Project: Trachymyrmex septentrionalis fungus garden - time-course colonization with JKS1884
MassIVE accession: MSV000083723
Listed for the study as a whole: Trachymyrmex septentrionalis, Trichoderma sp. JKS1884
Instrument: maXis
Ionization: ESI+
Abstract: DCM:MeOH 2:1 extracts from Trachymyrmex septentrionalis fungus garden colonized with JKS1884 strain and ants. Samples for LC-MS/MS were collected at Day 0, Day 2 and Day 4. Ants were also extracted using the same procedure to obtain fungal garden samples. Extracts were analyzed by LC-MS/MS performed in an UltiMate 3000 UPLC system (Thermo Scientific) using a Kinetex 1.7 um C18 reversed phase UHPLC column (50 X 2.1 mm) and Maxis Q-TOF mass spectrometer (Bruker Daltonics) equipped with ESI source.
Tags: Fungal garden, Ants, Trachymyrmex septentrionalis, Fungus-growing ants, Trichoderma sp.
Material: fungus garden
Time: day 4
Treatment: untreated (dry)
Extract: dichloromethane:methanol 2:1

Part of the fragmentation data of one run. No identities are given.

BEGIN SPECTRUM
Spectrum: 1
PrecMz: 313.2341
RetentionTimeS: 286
313.234 (999); 187.077 (627)
300.063 (242); 157.070 (172)
213.092 (168); 199.078 (160)
183.123 (92); 188.080 (85)
171.085 (81); 171.121 (74)
185.099 (73); 269.194 (72)
295.231 (64); 135.121 (61)
END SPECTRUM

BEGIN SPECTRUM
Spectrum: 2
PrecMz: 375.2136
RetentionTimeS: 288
375.213 (999); 373.188 (170)
159.082 (140); 187.079 (140)
289.214 (139); 143.089 (136)
202.108 (131); 143.053 (113)
117.077 (106); 314.270 (100)
357.198 (97); 129.064 (96)
145.102 (94); 161.092 (94)
END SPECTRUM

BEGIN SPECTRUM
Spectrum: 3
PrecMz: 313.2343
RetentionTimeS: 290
313.234 (999); 213.091 (346)
187.079 (230); 269.155 (166)
171.084 (148); 227.110 (102)
199.074 (99); 227.145 (89)
185.100 (87); 175.079 (72)
105.075 (58); 189.087 (56)
269.192 (56); 230.144 (54)
END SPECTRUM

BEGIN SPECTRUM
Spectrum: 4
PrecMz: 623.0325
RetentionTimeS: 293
540.006 (999); 623.031 (928)
477.988 (396); 558.016 (329)
455.988 (207); 475.994 (202)
393.971 (184); 413.975 (147)
415.973 (140); 541.009 (119)
331.954 (97); 351.959 (75)
289.943 (68); 457.981 (57)
END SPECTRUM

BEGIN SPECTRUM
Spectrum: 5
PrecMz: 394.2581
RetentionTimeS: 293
348.253 (999); 273.221 (919)
149.135 (792); 191.145 (650)
301.215 (570); 214.145 (550)
266.177 (515); 255.211 (440)
200.131 (436); 161.136 (420)
121.105 (419); 135.120 (400)
147.119 (349); 175.151 (337)
END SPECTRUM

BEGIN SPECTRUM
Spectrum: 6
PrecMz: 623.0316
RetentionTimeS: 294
623.032 (999); 540.006 (969)
477.989 (362); 558.017 (311)
475.992 (179); 393.970 (178)
455.987 (160); 415.973 (127)
331.952 (112); 541.008 (108)
413.977 (107); 351.958 (77)
457.984 (61); 289.943 (60)
END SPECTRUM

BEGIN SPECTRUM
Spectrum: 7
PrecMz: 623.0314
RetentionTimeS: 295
540.005 (999); 623.031 (923)
477.988 (399); 558.016 (334)
393.970 (212); 455.987 (203)
475.993 (200); 415.972 (131)
413.976 (127); 331.954 (109)
541.009 (108); 351.959 (96)
457.983 (65); 287.947 (61)
END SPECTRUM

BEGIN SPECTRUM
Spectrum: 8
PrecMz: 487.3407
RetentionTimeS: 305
487.340 (999); 441.336 (268)
205.159 (235); 233.154 (178)
135.121 (144); 161.137 (127)
442.334 (122); 187.151 (117)
189.167 (114); 175.150 (97)
423.322 (95); 235.169 (84)
191.180 (83); 133.106 (81)
END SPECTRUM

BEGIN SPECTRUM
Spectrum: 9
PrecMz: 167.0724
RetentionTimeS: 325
123.048 (999); 151.078 (317)
121.033 (311); 95.054 (174)
124.052 (57); 149.063 (53)
122.038 (50); 107.054 (36)
110.044 (32); 121.068 (31)
111.049 (28); 150.062 (28)
103.061 (28); 95.091 (25)
END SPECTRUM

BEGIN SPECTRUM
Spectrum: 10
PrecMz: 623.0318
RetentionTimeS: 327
623.033 (999); 540.006 (972)
477.988 (361); 558.016 (334)
475.994 (198); 393.969 (193)
455.986 (171); 413.977 (142)
541.008 (110); 415.971 (99)
331.953 (93); 351.959 (75)
289.943 (61); 353.957 (49)
END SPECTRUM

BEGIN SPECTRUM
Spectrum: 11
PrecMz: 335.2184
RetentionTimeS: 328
335.216 (999); 133.105 (164)
135.116 (137); 173.131 (137)
145.104 (137); 119.087 (136)
105.072 (120); 149.134 (120)
121.104 (111); 255.220 (104)
147.084 (100); 199.156 (97)
189.123 (91); 202.109 (89)
END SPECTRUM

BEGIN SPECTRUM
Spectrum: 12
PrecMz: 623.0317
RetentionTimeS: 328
623.031 (999); 540.005 (989)
477.988 (425); 558.015 (331)
475.993 (201); 393.971 (187)
455.986 (179); 415.971 (125)
413.977 (124); 541.009 (118)
331.953 (95); 457.982 (71)
289.941 (65); 351.960 (64)
END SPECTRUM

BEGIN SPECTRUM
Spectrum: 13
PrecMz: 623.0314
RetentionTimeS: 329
540.005 (999); 623.032 (824)
477.988 (376); 558.017 (311)
393.969 (231); 455.986 (213)
475.992 (207); 413.975 (150)
415.972 (135); 331.953 (117)
541.008 (116); 351.958 (100)
289.944 (73); 457.983 (51)
END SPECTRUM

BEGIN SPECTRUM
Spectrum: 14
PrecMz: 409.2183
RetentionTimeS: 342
251.088 (999); 159.119 (125)
147.123 (124); 407.244 (85)
149.133 (76); 225.162 (76)
247.090 (76); 161.095 (74)
151.043 (72); 157.100 (72)
193.126 (72); 103.988 (71)
233.133 (71); 201.121 (65)
END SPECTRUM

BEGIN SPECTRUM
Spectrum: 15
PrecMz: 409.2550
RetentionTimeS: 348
281.136 (999); 169.050 (247)
321.171 (200); 282.138 (131)
109.107 (127); 409.255 (126)
156.042 (122); 211.097 (108)
280.157 (104); 322.175 (75)
226.119 (74); 183.123 (67)
97.033 (65); 225.109 (60)
END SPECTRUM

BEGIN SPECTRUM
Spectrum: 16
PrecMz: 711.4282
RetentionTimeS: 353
367.207 (999); 221.116 (494)
251.126 (433); 195.101 (348)
233.117 (226); 368.211 (220)
279.120 (159); 207.100 (126)
191.106 (121); 222.122 (76)
107.014 (74); 166.099 (72)
194.129 (67); 249.107 (66)
END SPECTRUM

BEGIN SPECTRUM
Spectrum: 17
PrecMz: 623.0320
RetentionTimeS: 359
540.006 (999); 623.031 (962)
477.989 (384); 558.018 (333)
475.993 (225); 393.971 (206)
455.987 (184); 413.978 (120)
415.974 (120); 541.010 (114)
351.959 (96); 331.954 (91)
289.944 (67); 457.982 (65)
END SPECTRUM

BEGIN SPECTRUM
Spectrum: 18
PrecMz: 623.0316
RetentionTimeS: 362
623.033 (999); 540.007 (984)
477.989 (364); 558.016 (325)
475.993 (208); 393.972 (206)
455.986 (178); 413.977 (156)
415.973 (136); 331.955 (117)
541.010 (89); 289.944 (73)
351.958 (67); 457.982 (57)
END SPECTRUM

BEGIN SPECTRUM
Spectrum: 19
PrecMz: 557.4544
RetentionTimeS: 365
557.455 (999); 317.245 (211)
175.150 (176); 303.228 (156)
119.091 (151); 211.145 (146)
201.166 (139); 187.146 (129)
171.120 (122); 199.149 (112)
131.090 (111); 415.356 (111)
197.138 (109); 173.133 (109)
END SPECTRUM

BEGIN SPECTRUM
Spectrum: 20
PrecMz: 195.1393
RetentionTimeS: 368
105.075 (999); 117.075 (328)
131.090 (221); 107.090 (219)
95.089 (169); 133.099 (155)
121.104 (119); 135.119 (115)
159.116 (110); 95.056 (104)
147.004 (92); 121.032 (90)
106.052 (89); 132.092 (86)
END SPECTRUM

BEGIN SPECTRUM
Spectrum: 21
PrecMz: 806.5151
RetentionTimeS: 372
806.516 (999); 207.100 (169)
317.209 (51); 335.217 (43)
495.343 (40); 497.285 (33)
257.114 (31); 778.518 (20)
208.101 (19); 495.270 (18)
497.324 (18); 496.313 (18)
455.249 (15); 353.213 (14)
END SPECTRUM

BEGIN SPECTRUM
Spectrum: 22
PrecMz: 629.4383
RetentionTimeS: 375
317.208 (999); 318.211 (176)
335.220 (138); 247.130 (101)
207.102 (56); 369.191 (47)
248.137 (29); 627.388 (27)
336.217 (21); 206.130 (20)
335.177 (20); 151.074 (20)
END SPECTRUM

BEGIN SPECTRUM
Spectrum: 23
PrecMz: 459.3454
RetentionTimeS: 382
459.343 (999); 145.104 (339)
457.361 (291); 423.328 (265)
175.115 (262); 441.340 (245)
159.119 (224); 157.103 (219)
269.196 (219); 147.123 (211)
149.135 (211); 413.336 (185)
121.106 (183); 203.180 (179)
END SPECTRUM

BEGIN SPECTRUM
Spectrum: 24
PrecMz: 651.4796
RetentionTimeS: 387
337.234 (999); 177.127 (636)
338.237 (194); 195.137 (113)
319.223 (107); 178.130 (79)
166.099 (75); 195.100 (62)
207.101 (48); 221.115 (40)
339.240 (26); 320.230 (23)
END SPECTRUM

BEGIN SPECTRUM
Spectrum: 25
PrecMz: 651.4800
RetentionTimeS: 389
207.100 (999); 337.234 (387)
208.104 (105); 338.238 (75)
319.224 (30)
END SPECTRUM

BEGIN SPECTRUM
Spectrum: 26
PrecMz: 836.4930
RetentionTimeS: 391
337.272 (999); 180.141 (432)
245.226 (351); 135.083 (316)
215.179 (311); 489.356 (281)
501.355 (276); 184.074 (261)
147.120 (242); 119.091 (230)
461.327 (230); 517.384 (229)
595.468 (224); 145.105 (222)
END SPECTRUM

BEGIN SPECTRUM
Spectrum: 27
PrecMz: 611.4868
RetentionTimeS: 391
319.225 (999); 279.230 (124)
183.137 (107); 297.246 (83)
317.209 (81); 207.098 (74)
251.236 (73); 135.121 (55)
109.106 (55); 147.120 (52)
298.243 (47); 105.076 (43)
171.119 (42); 141.128 (39)
END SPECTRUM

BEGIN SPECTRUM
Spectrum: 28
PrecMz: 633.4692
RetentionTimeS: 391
319.224 (999); 320.227 (209)
207.101 (190); 337.235 (53)
321.231 (22); 317.210 (21)
END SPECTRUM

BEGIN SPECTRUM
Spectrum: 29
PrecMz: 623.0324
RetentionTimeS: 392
540.005 (999); 623.031 (906)
477.989 (387); 558.016 (353)
475.993 (269); 393.970 (235)
455.988 (212); 413.975 (177)
415.973 (160); 331.952 (138)
541.009 (135); 351.960 (99)
457.983 (81); 289.942 (78)
END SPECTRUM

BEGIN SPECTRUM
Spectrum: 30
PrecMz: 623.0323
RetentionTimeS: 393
623.032 (999); 540.006 (965)
558.016 (324); 477.989 (323)
475.993 (230); 393.970 (210)
455.987 (199); 413.975 (145)
415.972 (134); 541.010 (114)
351.961 (97); 331.953 (95)
289.941 (67); 353.956 (55)
END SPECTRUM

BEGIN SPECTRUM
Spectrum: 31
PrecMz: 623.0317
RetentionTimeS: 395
540.006 (999); 623.031 (925)
477.988 (374); 558.016 (311)
475.993 (211); 393.969 (201)
455.986 (195); 413.977 (136)
331.954 (123); 415.972 (122)
541.008 (100); 457.981 (62)
351.961 (61); 353.953 (54)
END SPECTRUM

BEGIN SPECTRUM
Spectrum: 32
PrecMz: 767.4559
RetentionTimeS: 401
447.231 (999); 607.346 (842)
767.452 (639); 461.249 (613)
573.339 (488); 184.075 (401)
333.204 (391); 207.100 (369)
608.347 (334); 263.125 (288)
435.235 (253); 519.256 (242)
462.251 (240); 277.136 (228)
END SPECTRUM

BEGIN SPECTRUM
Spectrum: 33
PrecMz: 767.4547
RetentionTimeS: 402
447.237 (999); 607.345 (851)
461.249 (802); 445.257 (409)
767.459 (395); 207.102 (300)
335.147 (299); 573.344 (282)
333.201 (272); 184.076 (251)
263.125 (239); 462.250 (238)
448.232 (226); 589.337 (215)
END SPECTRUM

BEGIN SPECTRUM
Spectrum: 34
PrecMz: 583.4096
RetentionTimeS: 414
583.409 (999); 163.052 (125)
284.332 (38); 123.060 (27)
558.017 (24); 165.095 (16)
285.337 (13); 161.100 (12)
147.087 (12); 158.104 (12)
153.053 (12); 197.131 (11)
137.064 (11); 131.091 (10)
END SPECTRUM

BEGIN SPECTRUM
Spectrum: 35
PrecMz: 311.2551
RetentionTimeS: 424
311.256 (999); 133.108 (144)
179.143 (114); 119.090 (95)
135.118 (81); 169.095 (77)
151.112 (74); 277.226 (71)
95.094 (70); 136.053 (68)
147.118 (65); 227.110 (61)
199.155 (57); 107.091 (53)
END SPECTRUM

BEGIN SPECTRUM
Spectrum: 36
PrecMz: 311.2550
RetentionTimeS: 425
311.253 (999); 119.088 (158)
97.071 (92); 151.114 (89)
149.137 (86); 234.171 (76)
163.148 (65); 230.136 (57)
267.267 (56); 212.204 (56)
282.123 (54); 131.074 (53)
150.988 (52); 167.105 (51)
END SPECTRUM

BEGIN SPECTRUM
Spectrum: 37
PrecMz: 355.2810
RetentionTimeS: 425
355.282 (999); 296.331 (666)
338.378 (360); 297.336 (265)
353.357 (149); 339.383 (107)
184.070 (64); 282.311 (54)
95.093 (53); 336.365 (46)
352.356 (38); 135.120 (37)
109.105 (36); 189.166 (36)
END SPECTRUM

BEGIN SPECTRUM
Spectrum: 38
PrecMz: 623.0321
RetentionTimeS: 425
540.006 (999); 623.032 (834)
477.988 (395); 558.016 (292)
393.970 (224); 475.994 (214)
455.987 (191); 413.975 (135)
331.953 (134); 415.973 (121)
541.008 (116); 351.957 (77)
289.944 (56); 290.928 (54)
END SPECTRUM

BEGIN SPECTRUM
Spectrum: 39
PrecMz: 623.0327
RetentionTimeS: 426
540.005 (999); 623.032 (890)
477.989 (387); 558.015 (324)
475.993 (211); 393.970 (190)
455.989 (173); 415.972 (154)
413.976 (153); 331.954 (122)
541.008 (108); 351.959 (82)
289.945 (75); 457.982 (71)
END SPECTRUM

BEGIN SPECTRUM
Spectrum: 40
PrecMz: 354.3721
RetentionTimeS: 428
338.377 (999); 296.331 (688)
339.381 (119); 297.335 (118)
354.369 (109); 352.350 (57)
107.087 (25); 100.118 (25)
336.366 (20)
END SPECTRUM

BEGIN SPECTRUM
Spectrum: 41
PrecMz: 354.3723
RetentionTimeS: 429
338.377 (999); 296.331 (578)
297.333 (134); 354.371 (113)
339.382 (80); 352.358 (58)
100.117 (24)
END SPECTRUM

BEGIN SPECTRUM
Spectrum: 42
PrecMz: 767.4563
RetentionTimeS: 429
184.075 (999); 435.231 (688)
449.252 (357); 595.356 (346)
407.242 (317); 423.232 (290)
251.124 (289); 207.102 (276)
491.262 (258); 507.262 (212)
767.456 (212); 323.149 (211)
561.343 (202); 433.256 (188)
END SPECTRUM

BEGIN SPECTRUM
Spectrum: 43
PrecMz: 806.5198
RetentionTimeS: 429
184.076 (999); 352.151 (410)
146.983 (320); 337.276 (320)
597.484 (295); 180.138 (260)
278.114 (151); 119.093 (145)
598.487 (121); 596.481 (119)
109.105 (108); 185.082 (107)
147.112 (106); 491.353 (106)
END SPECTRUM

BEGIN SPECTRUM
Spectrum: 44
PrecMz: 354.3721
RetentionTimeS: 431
338.377 (999); 296.331 (843)
297.337 (174); 339.387 (131)
354.373 (120); 100.117 (77)
352.356 (60); 298.334 (53)
296.285 (46); 117.074 (40)
206.188 (38); 184.074 (36)
97.070 (35); 104.114 (27)
END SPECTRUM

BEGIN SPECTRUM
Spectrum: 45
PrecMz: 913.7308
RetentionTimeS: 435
191.180 (999); 411.359 (586)
249.185 (580); 439.355 (554)
203.180 (363); 440.358 (259)
412.370 (189); 205.194 (166)
207.176 (139); 163.152 (134)
135.120 (127); 235.169 (118)
177.166 (103); 217.196 (99)
END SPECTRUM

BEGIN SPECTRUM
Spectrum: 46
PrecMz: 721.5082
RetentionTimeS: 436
721.509 (999); 184.075 (338)
631.374 (156); 577.517 (126)
632.379 (121); 719.441 (108)
149.130 (97); 133.102 (96)
109.104 (87); 335.145 (78)
481.290 (78); 209.112 (75)
277.214 (74); 124.043 (74)
END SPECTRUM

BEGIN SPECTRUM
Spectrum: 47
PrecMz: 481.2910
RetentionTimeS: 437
481.291 (999); 355.223 (604)
356.227 (122); 357.232 (21)
373.233 (16)
END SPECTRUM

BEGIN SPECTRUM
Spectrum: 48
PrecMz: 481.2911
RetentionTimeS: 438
481.291 (999); 355.223 (705)
356.226 (146); 373.231 (40)
357.227 (19)
END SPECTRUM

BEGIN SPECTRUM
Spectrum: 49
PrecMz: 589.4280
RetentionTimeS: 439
589.427 (999); 411.361 (433)
412.367 (93); 429.371 (15)
393.344 (9); 413.364 (9)
END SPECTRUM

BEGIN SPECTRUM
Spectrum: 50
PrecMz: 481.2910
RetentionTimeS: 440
481.291 (999); 355.223 (623)
356.226 (160); 357.230 (28)
133.088 (22); 283.172 (19)
134.093 (14)
END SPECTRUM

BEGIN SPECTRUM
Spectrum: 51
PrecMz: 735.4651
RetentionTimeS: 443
184.075 (999); 447.235 (381)
647.377 (339); 487.265 (332)
461.250 (268); 575.356 (202)
501.280 (176); 407.239 (168)
613.368 (150); 335.219 (144)
463.268 (133); 607.347 (129)
576.357 (127); 423.233 (114)
END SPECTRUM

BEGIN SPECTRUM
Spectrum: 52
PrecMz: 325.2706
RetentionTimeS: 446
325.268 (999); 95.093 (191)
284.345 (123); 119.089 (118)
173.143 (111); 211.112 (110)
308.205 (105); 105.071 (100)
107.053 (90); 108.060 (88)
282.324 (87); 323.183 (85)
268.266 (84); 169.122 (82)
END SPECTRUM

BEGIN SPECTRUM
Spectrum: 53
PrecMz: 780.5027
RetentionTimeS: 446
184.075 (999); 313.273 (416)
571.472 (340); 479.373 (296)
493.389 (163); 467.370 (146)
239.238 (112); 572.475 (101)
314.278 (88); 480.375 (87)
495.369 (79); 282.279 (72)
468.383 (58); 153.130 (53)
END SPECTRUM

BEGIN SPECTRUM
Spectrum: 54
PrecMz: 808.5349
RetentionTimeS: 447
599.502 (999); 180.139 (461)
352.151 (455); 491.372 (448)
600.504 (398); 337.272 (279)
278.115 (213); 615.497 (198)
184.075 (186); 614.383 (181)
263.237 (173); 492.376 (159)
334.144 (145); 245.226 (114)
END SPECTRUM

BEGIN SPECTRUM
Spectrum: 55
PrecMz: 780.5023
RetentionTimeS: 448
184.075 (999); 479.371 (125)
313.272 (109); 571.472 (76)
109.106 (43); 572.474 (36)
282.279 (34); 493.388 (31)
467.375 (31); 494.383 (22)
135.119 (22); 185.078 (21)
480.374 (20)
END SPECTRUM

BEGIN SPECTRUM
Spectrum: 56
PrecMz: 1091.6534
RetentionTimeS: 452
1091.659 (999); 1089.645 (482)
571.339 (381); 666.634 (350)
277.212 (327); 1057.650 (285)
429.230 (268); 919.558 (242)
973.578 (231); 785.471 (228)
181.126 (214); 347.182 (212)
573.337 (210); 587.341 (209)
END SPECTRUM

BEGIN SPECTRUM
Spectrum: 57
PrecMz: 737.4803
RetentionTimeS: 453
184.074 (999); 223.131 (326)
423.234 (271); 311.148 (258)
607.345 (205); 737.483 (194)
211.057 (190); 573.338 (186)
263.125 (181); 139.040 (163)
333.200 (155); 461.250 (153)
435.237 (152); 335.150 (147)
END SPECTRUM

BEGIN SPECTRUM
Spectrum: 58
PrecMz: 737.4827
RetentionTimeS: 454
184.075 (999); 423.232 (563)
737.485 (523); 223.133 (419)
577.370 (412); 407.240 (312)
211.060 (303); 335.146 (297)
573.337 (295); 333.206 (293)
263.125 (245); 607.344 (244)
435.240 (224); 405.228 (214)
END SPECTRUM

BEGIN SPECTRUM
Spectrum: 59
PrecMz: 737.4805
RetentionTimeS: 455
447.233 (999); 737.479 (949)
607.351 (770); 184.075 (741)
263.124 (730); 577.369 (607)
423.239 (599); 435.232 (517)
207.101 (514); 573.344 (434)
335.147 (432); 591.389 (377)
461.249 (376); 407.238 (334)
END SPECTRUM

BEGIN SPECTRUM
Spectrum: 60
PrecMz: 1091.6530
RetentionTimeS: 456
1091.646 (999); 813.472 (306)
1089.641 (267); 295.115 (266)
666.644 (266); 973.587 (261)
559.320 (255); 447.229 (247)
515.262 (231); 275.208 (228)
667.638 (220); 333.164 (218)
629.357 (218); 759.414 (214)
END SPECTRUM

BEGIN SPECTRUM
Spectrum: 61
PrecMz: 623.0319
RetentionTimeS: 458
623.033 (999); 540.006 (962)
477.989 (359); 558.016 (312)
475.993 (206); 393.969 (194)
455.987 (191); 415.971 (157)
413.975 (143); 541.011 (100)
331.952 (90); 351.960 (85)
289.944 (68); 457.982 (59)
END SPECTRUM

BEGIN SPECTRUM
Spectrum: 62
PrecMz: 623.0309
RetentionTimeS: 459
623.032 (999); 540.006 (979)
477.987 (406); 558.017 (347)
475.991 (231); 393.969 (207)
455.987 (185); 415.971 (152)
413.977 (146); 541.011 (131)
331.952 (108); 351.958 (77)
457.982 (54); 478.991 (53)
END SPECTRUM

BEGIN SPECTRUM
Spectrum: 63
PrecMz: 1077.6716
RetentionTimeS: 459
1077.677 (999); 1075.648 (200)
917.557 (194); 915.577 (135)
1075.694 (132); 259.172 (124)
918.570 (117); 629.380 (116)
989.586 (115); 333.206 (112)
883.564 (111); 771.482 (103)
147.121 (101); 739.446 (101)
END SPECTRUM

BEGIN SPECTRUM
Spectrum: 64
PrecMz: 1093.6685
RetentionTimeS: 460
1093.668 (999); 933.557 (209)
934.561 (101); 1091.653 (79)
947.574 (72); 931.573 (65)
773.443 (61); 1005.581 (51)
787.464 (49); 1059.668 (48)
948.579 (47); 899.552 (44)
753.453 (41); 935.563 (40)
END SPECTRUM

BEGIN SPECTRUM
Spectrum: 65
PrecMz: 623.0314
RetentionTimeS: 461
623.032 (999); 540.006 (894)
477.988 (350); 558.015 (320)
475.993 (203); 393.970 (162)
455.988 (158); 413.977 (114)
415.970 (98); 541.006 (90)
331.954 (84); 351.960 (78)
289.942 (57); 457.983 (49)
END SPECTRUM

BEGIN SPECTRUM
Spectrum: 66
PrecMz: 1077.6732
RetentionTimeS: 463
1077.677 (999); 1075.662 (223)
917.565 (175); 773.478 (107)
918.564 (105); 933.554 (104)
771.469 (98); 989.578 (89)
1043.680 (88); 645.358 (87)
769.447 (82); 757.445 (82)
613.330 (82); 739.441 (81)
END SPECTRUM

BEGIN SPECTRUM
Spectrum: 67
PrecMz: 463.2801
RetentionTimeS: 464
463.280 (999); 355.224 (454)
356.227 (111); 357.232 (13)
163.111 (10); 373.228 (10)
END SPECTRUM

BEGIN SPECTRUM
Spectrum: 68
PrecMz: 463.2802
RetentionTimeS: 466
463.280 (999); 355.224 (441)
356.228 (84); 109.103 (17)
201.128 (17); 461.349 (15)
335.222 (14); 147.122 (13)
229.159 (12); 257.186 (11)
147.052 (11); 357.202 (10)
445.311 (10); 123.081 (10)
END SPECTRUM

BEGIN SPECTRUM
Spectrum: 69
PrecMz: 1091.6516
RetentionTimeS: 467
1091.651 (999); 1089.634 (621)
615.356 (366); 207.101 (330)
933.556 (329); 477.245 (324)
761.449 (318); 613.346 (311)
275.195 (303); 529.273 (294)
667.639 (290); 923.565 (287)
417.218 (271); 801.484 (267)
END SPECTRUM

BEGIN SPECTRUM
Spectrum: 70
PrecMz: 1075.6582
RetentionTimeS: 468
1075.661 (999); 915.545 (240)
1073.642 (235); 275.200 (176)
741.454 (149); 601.334 (142)
987.585 (136); 615.355 (135)
181.048 (133); 917.574 (132)
643.370 (130); 619.353 (122)
531.327 (121); 587.355 (114)
END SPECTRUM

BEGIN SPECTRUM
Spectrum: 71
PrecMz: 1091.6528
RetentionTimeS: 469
1091.662 (999); 1089.638 (584)
433.215 (421); 643.378 (421)
531.337 (412); 405.220 (408)
666.638 (401); 727.418 (393)
589.335 (386); 281.138 (356)
641.369 (352); 585.343 (340)
697.406 (323); 173.123 (322)
END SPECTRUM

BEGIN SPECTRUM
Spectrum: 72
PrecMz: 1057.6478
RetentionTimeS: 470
1057.651 (999); 971.568 (519)
899.557 (500); 589.333 (496)
335.217 (425); 741.447 (401)
865.532 (379); 629.367 (367)
811.474 (342); 333.202 (337)
1023.641 (331); 181.050 (322)
461.264 (322); 669.374 (316)
END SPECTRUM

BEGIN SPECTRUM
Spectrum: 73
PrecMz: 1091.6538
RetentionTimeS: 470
1091.657 (999); 622.027 (762)
335.221 (377); 666.641 (356)
601.340 (316); 933.549 (313)
487.259 (302); 873.520 (296)
615.367 (291); 477.240 (285)
761.433 (282); 715.434 (260)
577.329 (258); 1089.641 (251)
END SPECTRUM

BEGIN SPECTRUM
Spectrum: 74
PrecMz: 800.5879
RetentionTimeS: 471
474.377 (999); 236.150 (647)
748.571 (409); 640.478 (331)
732.578 (327); 475.380 (280)
749.573 (259); 628.479 (257)
733.580 (239); 456.368 (203)
654.496 (159); 641.484 (149)
184.075 (147); 666.493 (141)
END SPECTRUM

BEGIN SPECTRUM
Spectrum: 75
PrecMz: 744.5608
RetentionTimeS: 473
603.534 (999); 184.075 (679)
272.259 (586); 292.262 (510)
604.534 (483); 605.548 (475)
275.236 (404); 257.226 (266)
274.254 (235); 546.488 (197)
247.241 (175); 265.251 (132)
606.548 (131); 245.228 (120)
END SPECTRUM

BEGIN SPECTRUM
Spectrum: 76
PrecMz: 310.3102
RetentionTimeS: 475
253.201 (999); 310.308 (909)
109.068 (799); 121.059 (759)
308.290 (699); 163.156 (669)
291.205 (669); 291.155 (649)
97.070 (639); 109.105 (639)
123.047 (629); 181.127 (619)
268.295 (619); 225.096 (569)
END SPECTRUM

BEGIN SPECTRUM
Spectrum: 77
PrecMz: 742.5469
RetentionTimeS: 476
603.532 (999); 184.075 (627)
604.538 (262); 605.547 (212)
265.252 (202); 109.106 (115)
272.254 (105); 138.097 (98)
308.293 (85); 341.306 (79)
267.266 (71); 290.251 (65)
135.124 (61); 339.290 (60)
END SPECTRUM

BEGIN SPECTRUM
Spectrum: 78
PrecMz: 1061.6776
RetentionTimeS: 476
1061.677 (999); 1059.667 (427)
901.567 (289); 902.568 (181)
741.461 (158); 899.579 (156)
739.484 (155); 333.205 (139)
755.467 (136); 629.361 (134)
973.589 (126); 915.592 (122)
1058.645 (115); 699.436 (114)
END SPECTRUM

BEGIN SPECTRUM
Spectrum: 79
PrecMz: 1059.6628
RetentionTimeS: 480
1059.664 (999); 901.560 (325)
813.477 (240); 902.568 (232)
971.567 (217); 589.333 (211)
741.450 (187); 629.365 (184)
1013.622 (181); 883.561 (177)
643.376 (176); 641.370 (175)
755.475 (174); 667.383 (153)
END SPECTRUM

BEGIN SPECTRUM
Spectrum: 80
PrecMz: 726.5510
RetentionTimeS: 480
274.253 (999); 275.237 (631)
184.075 (610); 257.227 (533)
245.229 (369); 292.264 (318)
589.552 (291); 528.478 (213)
159.120 (212); 145.105 (197)
272.260 (176); 546.484 (165)
193.197 (158); 258.229 (104)
END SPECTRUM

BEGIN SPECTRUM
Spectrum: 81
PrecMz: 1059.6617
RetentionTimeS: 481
1059.665 (999); 741.452 (353)
901.561 (287); 613.340 (281)
589.339 (276); 902.568 (258)
813.475 (212); 653.379 (200)
1013.630 (200); 971.564 (197)
883.554 (179); 335.216 (175)
601.327 (170); 755.473 (165)
END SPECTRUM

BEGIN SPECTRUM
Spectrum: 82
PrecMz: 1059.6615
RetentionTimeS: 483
1059.664 (999); 971.576 (308)
901.556 (259); 973.605 (258)
1025.652 (257); 627.362 (241)
629.358 (237); 333.198 (219)
405.221 (219); 589.334 (218)
433.249 (205); 630.365 (201)
743.464 (200); 669.371 (198)
END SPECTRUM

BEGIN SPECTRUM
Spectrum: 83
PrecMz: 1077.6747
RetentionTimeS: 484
1077.679 (999); 905.553 (675)
1075.653 (350); 906.575 (308)
745.451 (275); 447.240 (257)
759.464 (206); 573.340 (198)
601.337 (191); 603.353 (191)
615.346 (181); 559.328 (179)
349.193 (167); 633.369 (161)
END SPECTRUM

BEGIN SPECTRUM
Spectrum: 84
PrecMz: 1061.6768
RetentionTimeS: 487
1061.676 (999); 973.591 (606)
974.595 (379); 1059.666 (281)
333.199 (173); 587.355 (147)
975.587 (144); 629.368 (140)
755.468 (135); 813.474 (128)
335.220 (115); 643.389 (113)
559.322 (111); 531.329 (110)
END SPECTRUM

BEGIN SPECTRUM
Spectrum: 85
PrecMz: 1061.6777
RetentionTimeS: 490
1061.678 (999); 973.589 (587)
974.592 (362); 813.476 (178)
901.567 (163); 755.468 (128)
741.455 (120); 975.595 (106)
629.368 (104); 903.581 (101)
902.571 (100); 589.334 (92)
739.471 (87); 333.204 (86)
END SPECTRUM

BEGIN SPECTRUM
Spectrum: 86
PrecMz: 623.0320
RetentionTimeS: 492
540.006 (999); 623.032 (960)
477.988 (440); 558.017 (340)
475.993 (245); 393.970 (239)
455.988 (218); 413.976 (160)
415.974 (146); 331.953 (125)
541.008 (118); 351.959 (96)
289.944 (90); 457.985 (67)
END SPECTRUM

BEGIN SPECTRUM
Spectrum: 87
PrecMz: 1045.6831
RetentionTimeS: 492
1045.684 (999); 957.595 (370)
958.602 (253); 1043.679 (170)
885.574 (159); 629.371 (146)
797.481 (136); 755.471 (117)
725.460 (108); 886.572 (106)
741.451 (103); 779.472 (98)
959.604 (96); 715.434 (94)
END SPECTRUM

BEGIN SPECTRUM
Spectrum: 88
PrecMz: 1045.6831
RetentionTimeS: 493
1045.682 (999); 957.594 (489)
958.596 (292); 885.574 (185)
886.575 (121); 797.479 (120)
813.478 (115); 1043.668 (110)
755.474 (106); 741.456 (106)
959.604 (105); 867.571 (101)
887.581 (99); 725.461 (92)
END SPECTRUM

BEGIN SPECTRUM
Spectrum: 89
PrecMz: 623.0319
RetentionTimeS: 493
540.006 (999); 623.032 (956)
477.988 (399); 558.015 (355)
475.994 (218); 393.970 (214)
455.989 (197); 413.975 (163)
415.971 (138); 331.953 (127)
541.008 (124); 463.338 (113)
351.961 (81); 457.983 (65)
END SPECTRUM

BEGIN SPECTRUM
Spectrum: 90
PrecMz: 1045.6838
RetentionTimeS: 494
1045.684 (999); 957.597 (302)
885.576 (203); 589.336 (195)
1043.670 (193); 536.608 (186)
958.596 (185); 741.460 (173)
587.358 (144); 717.457 (132)
755.470 (129); 629.365 (127)
867.567 (124); 883.586 (119)
END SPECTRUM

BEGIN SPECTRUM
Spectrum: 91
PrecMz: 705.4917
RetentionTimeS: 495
184.076 (999); 487.267 (914)
575.354 (667); 557.346 (476)
423.234 (420); 435.235 (327)
617.401 (324); 463.264 (274)
576.361 (247); 263.125 (232)
504.379 (197); 335.219 (191)
211.060 (190); 391.246 (184)
END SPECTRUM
